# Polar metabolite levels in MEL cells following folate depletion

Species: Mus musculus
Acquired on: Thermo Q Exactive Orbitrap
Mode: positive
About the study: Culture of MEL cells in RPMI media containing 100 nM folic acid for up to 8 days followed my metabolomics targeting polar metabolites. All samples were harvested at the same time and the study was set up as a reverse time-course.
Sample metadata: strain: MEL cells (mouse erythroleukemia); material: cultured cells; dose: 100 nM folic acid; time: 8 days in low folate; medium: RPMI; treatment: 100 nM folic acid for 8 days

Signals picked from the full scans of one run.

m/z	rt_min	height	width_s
279.118	9.51	8.4e4	7
396.988	9.51	8.2e4	7
389.011	9.51	8.0e4	7
447.190	9.52	1.1e5	9
382.042	9.54	5.8e5	14
177.031	9.54	4.1e5	9
190.071	9.54	3.5e5	11
568.053	9.54	3.3e5	20
102.128	9.54	2.3e5	18
373.037	9.54	2.2e5	11
365.129	9.54	2.1e5	6
545.091	9.54	1.8e5	7
263.087	9.54	1.8e5	7
170.096	9.54	1.5e5	9
365.012	9.54	1.5e5	11
416.067	9.54	1.5e5	7
404.111	9.54	1.4e5	9
344.065	9.54	1.4e5	7
430.064	9.54	1.4e5	7
287.096	9.54	1.4e5	5
353.120	9.54	1.2e5	7
347.039	9.54	1.2e5	5
475.176	9.54	1.1e5	9
387.070	9.54	9.7e4	7
449.132	9.54	9.1e4	5
278.087	9.54	8.8e4	5
396.112	9.54	8.6e4	5
456.208	9.54	8.5e4	7
300.201	9.54	8.3e4	5
523.071	9.56	1.7e5	11
492.112	9.58	7.5e5	15
284.028	9.58	7.4e5	18
551.073	9.58	7.4e5	20
113.023	9.58	6.3e5	23
360.060	9.58	6.3e5	27
222.097	9.58	5.2e5	18
276.998	9.58	5.2e5	8
85.028	9.58	5.1e5	43
483.109	9.58	4.0e5	10
111.008	9.58	3.7e5	20
399.013	9.58	3.6e5	12
377.029	9.58	3.6e5	19
237.006	9.58	3.4e5	14
435.019	9.58	2.4e5	11
167.154	9.58	2.2e5	14
253.065	9.58	1.6e5	7
279.686	9.58	1.4e5	7
412.137	9.58	1.4e5	5
450.104	9.58	1.3e5	9
331.062	9.58	9.3e4	9
339.344	9.58	9.2e4	7
350.122	9.58	8.3e4	5
509.105	9.58	6.9e4	7
364.056	9.60	2.2e5	14
255.016	9.62	5.4e5	12
264.107	9.62	3.6e5	11
122.081	9.62	3.4e5	14
291.640	9.62	3.2e5	17
668.140	9.62	3.1e5	9
266.087	9.62	2.9e5	14
272.043	9.62	2.1e5	7
91.058	9.62	1.8e5	9
308.146	9.62	1.5e5	9
491.111	9.62	1.4e5	7
333.176	9.62	8.0e4	7
200.076	9.66	6.3e5	9
482.107	9.66	4.9e5	16
307.907	9.66	4.9e5	8
291.064	9.66	4.2e5	10
142.032	9.66	3.4e5	11
250.093	9.66	3.3e5	11
290.080	9.66	3.0e5	12
87.044	9.66	2.0e5	9
333.076	9.67	1.8e5	16
162.022	9.69	7.6e5	14
162.076	9.69	7.3e5	11
77.022	9.69	6.9e5	14
245.059	9.69	3.7e5	11
384.114	9.69	3.3e5	14
312.090	9.69	3.1e5	11
506.092	9.69	2.8e5	7
309.128	9.69	2.7e5	14
144.065	9.69	2.4e5	20
466.099	9.69	2.2e5	7
519.178	9.69	2.1e5	11
347.049	9.69	2.0e5	10
522.070	9.71	3.9e5	8
282.081	9.71	3.4e5	8
637.156	9.73	7.0e5	11
84.043	9.73	6.1e5	11
370.004	9.73	2.9e5	7
436.089	9.73	1.4e5	7
110.057	9.77	6.8e5	9
508.110	9.77	4.6e5	14
256.012	9.77	3.1e5	8
276.195	9.77	3.0e5	9
281.062	9.77	2.0e5	27
400.080	9.77	1.9e5	9
545.128	9.79	2.0e5	10
538.071	9.79	9.2e4	7
